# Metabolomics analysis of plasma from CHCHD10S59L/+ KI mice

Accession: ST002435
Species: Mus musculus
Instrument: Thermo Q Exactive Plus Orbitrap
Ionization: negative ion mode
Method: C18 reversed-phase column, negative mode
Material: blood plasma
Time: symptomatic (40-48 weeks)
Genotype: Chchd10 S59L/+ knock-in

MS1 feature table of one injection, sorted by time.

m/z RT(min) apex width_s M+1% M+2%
173.008 2.88 2.7e5 9 - -
61.987 2.89 2.5e5 7 - -
131.034 2.93 5.6e5 7 7 -
118.926 2.95 3.0e5 5 - -
61.987 2.97 2.3e5 3 - -
118.926 3.00 2.9e5 3 - -
118.926 3.02 2.9e5 2 - -
267.074 3.04 3.1e5 5 13 -
118.926 3.05 2.6e5 2 - -
118.926 3.13 2.9e5 4 - -
118.926 3.24 2.8e5 8 - -
118.926 3.32 2.5e5 4 - -
355.000 3.35 1.8e5 5 15 -
118.926 3.36 2.6e5 2 - -
232.059 3.37 3.7e5 5 12 -
147.044 3.37 2.0e5 4 13 -
308.995 3.37 7.0e5 6 - -
118.926 3.37 2.5e5 1 - -
294.030 3.37 1.9e5 6 13 -
370.128 3.38 7.3e5 7 16 3
113.925 3.39 2.4e5 27 - -
99.925 3.42 5.1e5 34 - -
147.065 3.42 1.5e5 5 - -
118.926 3.45 2.8e5 29 - -
119.034 3.50 3.0e5 16 - -
565.049 3.54 1.6e5 48 - -
113.925 3.56 1.6e5 2 - -
113.925 3.70 1.8e5 11 - -
75.007 3.72 9.5e5 393 - -
99.925 3.76 4.4e5 30 - -
146.938 3.78 2.1e5 416 - -
245.114 3.80 1.8e5 5 13 -
113.023 3.84 2.5e5 56 - -
257.914 3.87 1.6e5 199 - -
113.023 3.87 2.7e5 10 - -
119.034 3.88 3.2e5 22 - -
117.055 3.92 3.4e5 6 - -
113.925 3.92 1.8e5 15 - -
170.941 3.95 1.8e5 212 - -
606.075 4.06 1.8e5 52 - -
113.925 4.06 1.7e5 3 - -
113.925 4.07 1.6e5 5 - -
118.926 4.10 2.5e5 16 - -
198.936 4.14 8.9e5 299 - -
118.926 4.18 2.5e5 3 - -
90.932 4.18 2.1e5 8 - -
113.925 4.19 1.9e5 5 - -
235.072 4.26 2.4e5 5 - -
113.925 4.28 1.7e5 4 - -
118.926 4.28 2.6e5 5 - -
90.932 4.28 2.0e5 4 - -
118.926 4.33 2.5e5 3 - -
293.118 4.34 2.2e5 5 13 -
61.987 4.35 2.6e5 81 - -
117.018 4.37 2.1e5 4 - -
118.926 4.39 2.5e5 3 - -
118.926 4.41 2.4e5 2 - -
99.925 4.43 4.8e5 29 - -
113.925 4.43 1.9e5 10 - -
118.926 4.45 2.5e5 3 - -
113.925 4.47 1.9e5 2 - -
118.926 4.49 2.3e5 2 - -
113.925 4.50 2.0e5 5 - -
118.926 4.51 2.3e5 1 - -
283.069 4.51 9.8e5 4 11 -
118.926 4.56 2.6e5 5 - -
144.923 4.59 5.7e5 12 - -
118.926 4.60 2.4e5 1 - -
118.926 4.63 2.4e5 1 - -
157.862 4.67 4.1e5 162 - -
285.909 4.67 2.1e5 343 - -
118.926 4.68 2.7e5 6 - -
117.055 4.70 2.3e5 2 - -
308.099 4.71 2.0e5 407 - -
119.034 4.71 3.3e5 52 - -
118.926 4.76 2.5e5 2 - -
118.926 4.79 2.5e5 2 - -
118.926 4.83 2.6e5 2 - -
159.065 4.84 2.4e5 7 11 -
117.055 4.85 4.0e5 5 - -
118.926 4.85 2.6e5 2 - -
117.018 4.85 2.6e5 25 - -
118.926 4.88 2.4e5 1 - -
309.110 4.89 2.6e5 3 16 -
118.926 4.90 2.5e5 2 - -
90.932 4.92 2.3e5 162 - -
117.018 4.93 2.4e5 15 - -
118.926 4.95 2.6e5 2 - -
118.926 4.96 2.6e5 1 - -
118.926 4.98 2.5e5 2 - -
164.071 4.99 3.9e5 6 11 -
326.125 5.00 1.0e6 5 18 3
236.093 5.00 2.5e5 5 - -
118.926 5.04 2.7e5 3 - -
187.873 5.05 1.5e5 141 - -
119.034 5.08 3.4e5 34 - -
313.057 5.10 1.7e5 4 17 -
287.089 5.13 3.0e5 3 17 -
118.926 5.13 2.8e5 6 - -
241.083 5.14 3.8e5 3 13 -
118.926 5.15 2.8e5 2 - -
217.865 5.18 5.3e5 151 - -
118.926 5.19 2.7e5 2 - -
118.926 5.23 2.7e5 2 - -
117.918 5.25 1.8e5 15 - -
113.925 5.25 3.8e5 45 - -
118.926 5.25 2.8e5 1 - -
187.061 5.25 3.7e5 4 9 -
407.173 5.26 2.6e5 2 - -
261.042 5.26 1.9e5 3 15 38
117.018 5.26 2.4e5 54 - -
338.947 5.26 1.7e5 2 21 67
552.096 5.26 1.7e5 2 24 -
336.950 5.26 1.5e5 2 - -
287.044 5.27 3.2e5 3 14 9
116.049 5.27 2.7e5 4 - -
429.155 5.27 2.1e5 3 22 -
348.006 5.27 8.2e5 4 18 -
99.925 5.27 6.7e5 60 - -
394.011 5.27 3.9e5 4 17 -
333.041 5.27 3.2e5 4 19 -
117.918 5.28 1.9e5 3 - -
61.987 5.29 3.1e5 75 - -
186.077 5.30 1.5e5 9 - -
136.871 5.31 2.9e5 68 - -
117.918 5.31 1.9e5 10 - -
118.926 5.36 2.6e5 5 - -
118.926 5.38 2.6e5 2 - -
301.057 5.39 3.0e5 3 14 -
261.979 5.42 2.3e5 12 - -
146.053 5.42 2.1e5 32 - -
118.926 5.43 2.8e5 2 - -
185.042 5.43 1.6e5 8 - -
118.926 5.45 2.6e5 1 - -
118.926 5.46 2.6e5 1 - -
119.034 5.49 3.1e5 9 - -
146.960 5.50 2.5e5 128 - -
118.926 5.50 3.1e5 3 - -
209.834 5.50 2.2e5 120 - -
119.034 5.56 3.4e5 8 - -
428.112 5.57 4.9e5 3 20 32
118.926 5.58 2.7e5 4 - -
118.926 5.62 2.7e5 5 - -
372.143 5.63 1.8e5 4 14 -
184.061 5.65 2.6e5 4 - -
286.091 5.66 1.8e5 3 - -
118.926 5.69 2.5e5 1 - -
176.038 5.70 5.2e5 5 - -
118.926 5.73 2.7e5 3 - -
132.867 5.73 2.8e5 38 - -
202.018 5.74 2.5e5 5 - -
315.139 5.74 1.9e5 3 21 -
119.034 5.76 3.3e5 11 7 -
205.839 5.77 6.7e5 127 - -
207.836 5.77 6.3e5 126 - -
200.092 5.78 2.0e5 3 - -
109.065 5.79 2.3e5 3 12 -
153.055 5.80 1.8e5 3 - -
365.136 5.81 6.4e5 4 - -
203.082 5.81 1.6e5 4 - -
118.926 5.83 2.8e5 2 - -
61.987 5.85 3.0e5 20 - -
118.926 5.86 2.8e5 3 - -
136.871 5.87 2.8e5 18 - -
118.926 5.91 2.6e5 1 - -
118.926 5.93 2.8e5 1 - -
395.194 5.94 2.3e5 5 25 -
117.055 5.96 2.6e5 5 - -
118.926 5.96 2.8e5 2 - -
104.927 5.97 1.5e5 173 - -
231.932 5.98 3.6e5 417 - -
118.926 5.98 2.9e5 1 - -
117.918 5.98 2.2e5 42 - -
61.987 5.99 3.0e5 6 - -
129.055 5.99 1.7e5 16 - -
125.023 6.00 1.6e5 24 - -
118.926 6.02 3.0e5 2 - -
187.061 6.02 1.9e5 13 - -
430.149 6.02 1.8e5 3 15 -
500.191 6.02 1.5e5 5 19 -
182.053 6.04 3.5e5 4 - -
118.926 6.04 2.5e5 1 - -
249.038 6.04 2.2e5 4 - -
202.108 6.07 1.6e5 3 - -
118.926 6.08 2.9e5 4 - -
102.956 6.08 1.9e5 62 - -
128.958 6.08 1.5e5 402 - -
118.926 6.15 2.8e5 4 - -
118.926 6.19 2.7e5 2 - -
387.115 6.23 2.0e5 2 - -
118.926 6.23 2.9e5 2 - -
279.139 6.25 2.4e5 3 16 -
131.070 6.25 1.9e5 4 - -
259.130 6.27 2.0e5 3 14 -
118.926 6.27 2.5e5 2 - -
229.003 6.27 1.8e5 46 - -
202.108 6.29 4.8e5 3 11 -
156.066 6.29 5.2e5 4 8 -
118.926 6.31 2.7e5 2 - -
167.032 6.31 8.9e5 49 - -
